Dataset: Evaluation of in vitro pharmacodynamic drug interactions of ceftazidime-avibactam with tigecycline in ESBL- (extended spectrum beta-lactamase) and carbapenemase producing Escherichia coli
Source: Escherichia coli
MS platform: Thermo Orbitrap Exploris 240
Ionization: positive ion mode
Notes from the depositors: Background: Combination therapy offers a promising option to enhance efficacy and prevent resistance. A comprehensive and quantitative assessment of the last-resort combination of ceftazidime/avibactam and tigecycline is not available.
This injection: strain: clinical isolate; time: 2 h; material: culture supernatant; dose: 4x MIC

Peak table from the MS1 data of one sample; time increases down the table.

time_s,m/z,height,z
705,187.0711,7.8e5,-
705,192.0864,6.5e5,-
706,74.0235,4.2e6,-
706,553.2904,1.5e6,2
706,376.1710,1.3e6,-
706,427.1818,1.2e6,1
706,373.1714,9.5e5,1
706,382.1717,6.1e5,-
706,346.2210,6.8e5,-
706,156.0810,6.6e5,-
706,544.3195,6.3e5,1
707,135.0479,4.0e6,-
707,70.0286,1.6e6,-
707,331.2336,1.2e6,1
707,453.0308,1.0e6,1
708,416.1591,2.8e6,1
708,319.9933,7.3e5,-
709,134.0478,6.6e5,1
710,306.1590,6.9e6,1
711,72.0807,3.1e6,-
711,158.0807,1.2e6,-
711,460.2509,7.3e5,-
713,375.2345,1.1e6,1
713,111.0745,1.1e6,-
713,526.2975,8.1e5,1
714,166.0860,7.1e6,-
714,70.0650,4.7e6,-
714,156.0722,1.7e6,-
714,115.0879,7.1e5,-
715,448.1822,8.5e5,-
716,205.0817,5.0e6,1
716,150.0581,4.4e6,-
716,163.0711,1.9e6,-
716,74.0599,1.5e6,-
717,294.1669,4.3e6,1
717,157.0735,2.7e6,1
717,275.1842,2.6e6,1
718,411.2164,4.3e6,2
718,235.1187,4.2e6,1
718,175.1439,3.2e6,1
718,361.2441,1.2e6,1
718,70.0638,1.1e6,-
718,254.1266,9.4e5,1
718,821.4245,8.3e5,1
718,274.1793,7.0e5,-
719,72.0806,4.2e6,-
719,498.3029,9.2e5,-
719,331.2334,8.7e5,-
720,86.0963,6.3e6,-
720,70.0649,4.5e6,-
721,189.1595,7.4e6,1
721,120.0653,3.9e6,-
721,469.2762,1.3e6,1
721,414.2706,8.8e5,1
721,246.1290,7.8e5,-
722,491.3545,5.4e6,1
722,84.0791,1.1e6,-
722,84.0804,8.0e5,-
722,228.1704,8.0e5,-
723,362.1553,5.3e6,1
723,247.1784,3.9e6,-
723,129.1020,1.7e6,-
723,84.0806,1.3e6,-
723,61.5456,7.8e5,-
723,544.2733,6.9e5,1
724,150.0581,4.7e6,-
724,341.2178,1.8e6,1
724,643.3397,1.7e6,1
724,423.2233,1.3e6,1
724,331.2084,1.3e6,-
725,86.0962,6.1e6,-
726,187.0711,8.5e5,-
726,479.2241,7.6e5,1
727,166.0860,7.3e6,-
727,259.0921,1.9e6,1
728,226.0820,5.7e6,1
728,182.0922,1.1e6,-
730,72.0806,3.6e6,-
730,472.2759,7.7e6,1
730,303.2022,5.4e6,1
730,120.0653,3.6e6,-
730,136.5892,8.4e5,-
731,558.2508,9.4e5,1
732,328.1849,9.8e5,2
732,424.1822,6.2e5,1
733,317.2178,3.8e6,1
733,497.2584,8.9e5,-
733,193.0816,7.3e5,-
734,436.2076,2.8e6,2
734,373.1712,1.4e6,1
734,449.1872,9.1e5,1
734,333.1916,6.3e5,1
736,118.0860,6.0e6,-
736,120.0653,4.1e6,-
736,158.1173,6.2e5,-
737,86.0962,6.2e6,-
737,150.0581,4.1e6,-
737,296.1685,6.4e5,-
738,400.2298,4.1e6,1
738,217.0817,2.6e6,1
738,175.1188,9.0e5,-
738,257.0744,7.0e5,-
739,275.1842,7.6e6,1
739,547.3666,4.5e6,1
739,72.0794,1.2e6,-
739,446.2603,1.2e6,-
739,68.5472,9.6e5,-
739,234.1083,6.6e5,-
739,361.2188,6.4e5,-
740,695.3401,2.3e6,2
740,102.0548,1.1e6,-
741,274.2054,6.5e5,-
741,274.2513,6.1e5,-
742,322.1869,5.6e6,1
742,193.0817,2.4e6,-
742,404.2023,9.8e5,1
742,561.7797,8.3e5,-
742,407.2285,4.6e6,1
742,170.0922,7.6e5,-
742,204.1179,6.3e5,-
743,156.0765,6.9e6,-
743,365.1849,1.3e6,1
743,421.1859,1.1e6,-
743,525.7691,8.3e5,-
743,696.3430,6.3e5,-
744,460.3125,3.3e6,1
744,767.4030,8.8e5,1
744,343.2085,7.6e5,-
744,332.1448,6.3e5,-
745,176.0551,3.4e6,-
745,306.1292,6.1e5,-
746,150.0581,3.8e6,-
746,136.5892,1.6e6,-
746,88.0391,1.2e6,-
746,384.2056,6.2e5,2
747,118.0861,5.8e6,-
747,362.1554,4.4e6,1
747,241.0817,1.7e6,-
747,553.1980,1.3e6,-
747,542.2561,1.0e6,-
747,299.0846,9.5e5,-
747,267.1580,8.0e5,-
747,429.2451,6.8e5,1
748,497.2586,1.8e6,2
748,556.3191,7.0e5,1
748,339.1787,6.1e5,-
749,176.0551,7.1e6,1
749,278.6634,2.9e6,2
749,88.0391,2.0e6,-
749,431.1880,1.2e6,1
749,161.1283,9.7e5,-
749,272.1609,8.6e5,-
750,74.0599,1.4e6,-
751,175.1187,4.8e6,1
751,294.1807,3.7e6,1
751,137.0909,2.8e6,-
751,227.1136,2.5e6,1
751,273.1685,2.0e6,-
751,133.5840,1.7e6,-
751,195.1231,9.2e5,-
751,84.0806,6.4e5,-
751,239.1135,6.0e5,-
752,378.1503,2.6e6,1
752,420.2218,6.6e5,2
752,490.2504,6.4e5,-
753,104.0704,2.5e6,-
753,191.0660,2.1e6,1
754,247.1784,2.1e6,1
754,403.2295,1.2e6,1
754,72.0794,1.0e6,-
754,129.1020,1.0e6,-
754,382.1717,6.2e5,1
754,228.1704,3.1e6,1
754,517.7718,1.9e6,2
755,217.0817,6.4e6,1
755,90.0548,4.8e6,-
755,235.0923,3.8e6,1
755,562.2773,1.2e6,2
755,246.1743,1.1e6,-
755,348.1397,1.1e6,1
756,404.2023,2.9e6,1
756,303.2022,1.0e6,1
756,360.1397,6.7e5,-
757,361.2078,7.3e6,1
757,372.2238,3.0e6,1
757,192.0864,1.5e6,-
759,188.1755,1.6e6,-
759,373.1714,7.0e5,1
760,334.1794,1.3e6,2
761,386.2393,7.1e5,1
762,395.2034,1.4e6,1
762,314.1706,9.8e5,-
762,532.2668,9.5e5,2
762,157.1081,9.1e5,-
762,245.1130,6.0e5,-
763,402.1867,7.1e6,1
763,425.2615,3.3e6,1
763,727.8875,8.1e5,2
763,325.1389,7.5e5,1
763,456.7241,7.0e5,2
